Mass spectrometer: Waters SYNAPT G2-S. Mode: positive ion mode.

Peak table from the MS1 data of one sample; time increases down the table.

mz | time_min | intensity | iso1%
151.039 | 3.75 | 7.6e2 | -
217.097 | 3.77 | 1.0e3 | -
285.145 | 3.77 | 9.9e2 | -
135.080 | 3.77 | 9.4e2 | -
244.097 | 3.77 | 5.3e2 | -
181.086 | 3.80 | 2.5e3 | 13
319.136 | 3.80 | 1.2e3 | -
423.162 | 3.80 | 9.6e2 | -
237.148 | 3.81 | 1.5e3 | 21
379.136 | 3.81 | 1.3e3 | -
154.061 | 3.81 | 8.4e2 | -
114.091 | 3.81 | 7.2e2 | -
455.168 | 3.81 | 5.7e2 | -
158.404 | 3.81 | 5.4e2 | -
125.035 | 3.81 | 4.7e2 | -
267.058 | 3.83 | 1.5e3 | -
335.110 | 3.83 | 1.2e3 | -
191.045 | 3.83 | 1.1e3 | -
158.413 | 3.83 | 5.5e2 | -
163.040 | 3.83 | 5.4e2 | -
158.376 | 3.83 | 4.9e2 | -
341.178 | 3.83 | 4.8e2 | -
209.056 | 3.85 | 2.2e3 | -
433.112 | 3.85 | 1.8e3 | 23
167.070 | 3.85 | 6.3e2 | -
267.142 | 3.85 | 5.8e2 | -
144.357 | 3.85 | 4.8e2 | -
179.118 | 3.88 | 1.6e3 | -
177.164 | 3.88 | 1.5e3 | 15
103.054 | 3.88 | 8.9e2 | -
427.173 | 3.88 | 4.9e2 | -
158.060 | 3.90 | 7.9e2 | -
411.198 | 3.90 | 6.6e2 | -
201.066 | 3.92 | 1.2e3 | -
310.165 | 3.92 | 1.1e3 | 27
132.044 | 3.92 | 8.9e2 | -
399.127 | 3.92 | 7.3e2 | -
188.034 | 3.93 | 2.4e3 | 14
299.055 | 3.93 | 1.3e3 | -
294.058 | 3.93 | 5.3e2 | -
160.039 | 3.95 | 2.6e3 | 10
203.081 | 3.95 | 1.6e3 | -
245.092 | 3.95 | 1.4e3 | 22
221.092 | 3.95 | 1.1e3 | -
323.193 | 3.95 | 1.1e3 | 22
463.992 | 3.95 | 8.5e2 | -
144.361 | 3.95 | 5.4e2 | -
188.070 | 3.97 | 2.2e3 | 15
157.076 | 3.97 | 1.8e3 | -
503.117 | 3.97 | 1.6e3 | 35
130.065 | 3.97 | 1.6e3 | 17
263.103 | 3.97 | 1.6e3 | -
178.050 | 3.97 | 1.5e3 | -
146.060 | 3.97 | 1.3e3 | -
175.086 | 3.97 | 1.3e3 | -
244.079 | 3.97 | 8.8e2 | -
144.399 | 3.97 | 5.8e2 | -
685.209 | 3.97 | 5.6e2 | -
382.149 | 3.99 | 1.1e3 | 31
242.070 | 3.99 | 9.2e2 | -
244.062 | 3.99 | 4.9e2 | -
144.239 | 3.99 | 4.9e2 | -
144.338 | 4.00 | 5.8e2 | -
309.178 | 4.02 | 2.5e3 | 18
346.222 | 4.02 | 5.4e2 | -
186.076 | 4.02 | 5.4e2 | -
267.137 | 4.04 | 9.8e2 | -
332.133 | 4.04 | 9.1e2 | 24
144.416 | 4.04 | 8.4e2 | -
462.108 | 4.04 | 8.3e2 | -
144.370 | 4.04 | 6.6e2 | -
144.317 | 4.04 | 6.4e2 | -
325.152 | 4.04 | 6.3e2 | -
144.355 | 4.04 | 5.1e2 | -
140.069 | 4.07 | 1.2e3 | -
156.042 | 4.07 | 9.4e2 | -
162.022 | 4.07 | 7.6e2 | -
283.163 | 4.07 | 7.3e2 | -
144.344 | 4.07 | 7.3e2 | -
144.375 | 4.07 | 7.2e2 | -
144.185 | 4.07 | 6.2e2 | -
505.095 | 4.07 | 6.0e2 | -
215.048 | 4.07 | 5.3e2 | -
144.253 | 4.07 | 4.7e2 | -
261.181 | 4.08 | 2.3e3 | -
275.091 | 4.08 | 1.2e3 | 15
154.086 | 4.08 | 9.0e2 | -
144.329 | 4.08 | 6.1e2 | -
144.180 | 4.08 | 5.9e2 | -
178.086 | 4.08 | 5.2e2 | -
275.196 | 4.08 | 5.1e2 | -
134.060 | 4.10 | 1.2e3 | -
144.405 | 4.10 | 9.3e2 | -
133.102 | 4.10 | 7.3e2 | -
144.387 | 4.10 | 6.7e2 | -
380.133 | 4.12 | 9.3e2 | 35
128.071 | 4.12 | 8.3e2 | -
107.049 | 4.12 | 7.1e2 | -
144.421 | 4.12 | 5.8e2 | -
121.065 | 4.12 | 5.5e2 | -
144.431 | 4.12 | 5.0e2 | -
144.361 | 4.12 | 4.9e2 | -
238.093 | 4.13 | 1.1e3 | -
452.155 | 4.13 | 9.7e2 | 27
156.102 | 4.13 | 6.6e2 | -
220.083 | 4.13 | 6.6e2 | -
144.394 | 4.13 | 6.5e2 | -
416.263 | 4.13 | 6.2e2 | -
199.074 | 4.13 | 5.0e2 | -
279.134 | 4.15 | 2.6e3 | 21
102.055 | 4.15 | 1.6e3 | -
172.097 | 4.15 | 1.0e3 | -
256.048 | 4.15 | 9.8e2 | -
118.065 | 4.15 | 8.5e2 | -
144.350 | 4.15 | 6.4e2 | -
254.149 | 4.15 | 6.1e2 | -
242.101 | 4.15 | 6.1e2 | -
144.411 | 4.15 | 6.0e2 | -
451.121 | 4.15 | 5.8e2 | -
144.266 | 4.15 | 5.4e2 | -
184.059 | 4.15 | 5.2e2 | -
144.292 | 4.15 | 5.0e2 | -
152.057 | 4.17 | 1.7e3 | -
254.069 | 4.17 | 9.9e2 | -
144.402 | 4.17 | 8.3e2 | -
527.048 | 4.17 | 6.4e2 | -
144.135 | 4.17 | 5.2e2 | -
227.067 | 4.17 | 5.0e2 | -
162.055 | 4.19 | 1.9e3 | 16
165.054 | 4.19 | 1.3e3 | -
130.086 | 4.19 | 7.7e2 | -
152.034 | 4.19 | 6.7e2 | -
194.067 | 4.19 | 6.5e2 | -
165.090 | 4.19 | 6.1e2 | -
207.138 | 4.19 | 6.0e2 | -
136.076 | 4.19 | 5.3e2 | -
259.165 | 4.19 | 5.0e2 | -
210.114 | 4.19 | 4.8e2 | -
130.050 | 4.20 | 7.4e2 | -
221.119 | 4.20 | 6.9e2 | -
315.065 | 4.20 | 5.3e2 | -
307.032 | 4.20 | 5.2e2 | -
241.086 | 4.22 | 1.4e3 | -
129.055 | 4.22 | 1.3e3 | -
149.096 | 4.22 | 7.7e2 | -
209.117 | 4.22 | 6.9e2 | -
124.076 | 4.22 | 5.4e2 | -
208.060 | 4.22 | 5.1e2 | -
350.123 | 4.24 | 2.1e3 | -
135.055 | 4.24 | 1.5e3 | -
148.097 | 4.24 | 1.1e3 | -
132.065 | 4.24 | 9.4e2 | -
137.060 | 4.24 | 8.9e2 | -
231.134 | 4.24 | 8.7e2 | -
285.102 | 4.24 | 8.2e2 | -
243.134 | 4.24 | 8.0e2 | -
265.119 | 4.24 | 7.1e2 | -
195.138 | 4.24 | 6.7e2 | -
174.091 | 4.24 | 6.1e2 | -
259.096 | 4.24 | 5.9e2 | -
130.087 | 4.24 | 5.8e2 | -
222.054 | 4.24 | 5.7e2 | -
213.124 | 4.24 | 5.5e2 | -
183.043 | 4.24 | 5.5e2 | -
158.081 | 4.24 | 5.3e2 | -
245.150 | 4.24 | 5.1e2 | -
263.069 | 4.24 | 5.0e2 | -
112.076 | 4.25 | 2.4e3 | -
184.096 | 4.25 | 2.0e3 | -
132.138 | 4.25 | 1.2e3 | -
307.121 | 4.25 | 9.5e2 | -
125.071 | 4.25 | 9.1e2 | -
138.022 | 4.25 | 9.1e2 | -
331.062 | 4.25 | 7.7e2 | -
152.035 | 4.25 | 7.4e2 | -
189.125 | 4.25 | 7.1e2 | -
228.052 | 4.25 | 6.5e2 | -
269.149 | 4.25 | 6.3e2 | -
203.106 | 4.25 | 5.8e2 | -
417.119 | 4.25 | 5.8e2 | -
175.109 | 4.25 | 5.7e2 | -
366.118 | 4.25 | 5.6e2 | -
168.065 | 4.25 | 5.1e2 | -
352.101 | 4.25 | 5.1e2 | -
501.191 | 4.25 | 4.9e2 | -
171.076 | 4.27 | 1.9e3 | 17
378.085 | 4.27 | 1.4e3 | -
202.053 | 4.27 | 9.1e2 | -
222.098 | 4.27 | 7.7e2 | -
188.091 | 4.27 | 7.3e2 | -
228.098 | 4.27 | 6.8e2 | -
123.044 | 4.27 | 6.5e2 | -
433.128 | 4.27 | 5.7e2 | -
175.148 | 4.27 | 5.5e2 | -
179.070 | 4.27 | 5.2e2 | -
271.060 | 4.29 | 1.6e3 | 24
192.032 | 4.29 | 1.3e3 | -
217.119 | 4.29 | 1.3e3 | -
210.043 | 4.29 | 1.1e3 | -
610.181 | 4.29 | 1.0e3 | -
